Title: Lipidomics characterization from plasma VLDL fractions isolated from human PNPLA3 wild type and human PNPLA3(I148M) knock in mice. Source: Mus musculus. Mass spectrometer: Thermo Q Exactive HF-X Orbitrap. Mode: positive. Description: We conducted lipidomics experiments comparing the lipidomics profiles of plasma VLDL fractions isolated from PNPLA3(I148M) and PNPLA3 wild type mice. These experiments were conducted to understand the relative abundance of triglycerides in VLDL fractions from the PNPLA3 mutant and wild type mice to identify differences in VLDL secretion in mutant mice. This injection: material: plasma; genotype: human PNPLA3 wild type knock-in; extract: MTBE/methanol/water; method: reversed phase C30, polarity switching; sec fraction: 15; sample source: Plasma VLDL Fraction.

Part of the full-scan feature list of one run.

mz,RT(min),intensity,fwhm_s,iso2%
210.1795,18.66,2.2e5,464,-
213.1711,18.66,2.1e5,270,-
381.3406,18.66,1.6e5,26,-
248.1869,18.66,1.4e5,19,-
335.9783,18.66,1.2e5,5,-
275.1467,18.66,1.1e5,12,-
309.1675,18.66,1.1e5,8,-
201.1235,18.66,1.0e5,9,-
295.2128,18.67,1.6e5,175,-
295.2243,18.67,1.4e5,40,-
279.1441,18.67,1.4e5,5,-
564.5360,18.67,1.2e5,13,-
329.1572,18.67,1.2e5,8,-
261.1962,18.67,1.2e5,18,-
301.1262,18.69,1.4e5,22,-
240.1081,18.69,1.2e5,18,-
453.3255,18.70,2.2e5,424,-
420.3320,18.70,1.8e5,407,-
549.5367,18.70,1.5e5,40,-
315.1226,18.70,1.4e5,34,-
320.2561,18.70,1.2e5,10,-
550.5388,18.70,1.1e5,10,-
476.3069,18.70,1.1e5,5,-
321.2645,18.72,1.3e5,35,-
637.6253,18.73,1.4e5,43,-
262.1132,18.73,1.4e5,16,-
369.2978,18.75,2.2e5,324,-
215.1391,18.75,1.2e5,8,-
302.2337,18.76,1.1e5,10,-
748.5225,18.78,1.6e5,51,-
243.0195,18.78,1.4e5,42,-
496.3852,18.78,1.3e5,24,-
406.2931,18.78,1.2e5,6,-
469.3935,18.79,1.9e5,68,-
338.1080,18.79,1.4e5,15,-
692.6156,18.79,1.3e5,31,-
257.0705,18.79,1.1e5,10,-
240.1531,18.81,1.6e5,65,-
323.2191,18.81,1.6e5,28,-
224.9547,18.81,1.4e5,12,-
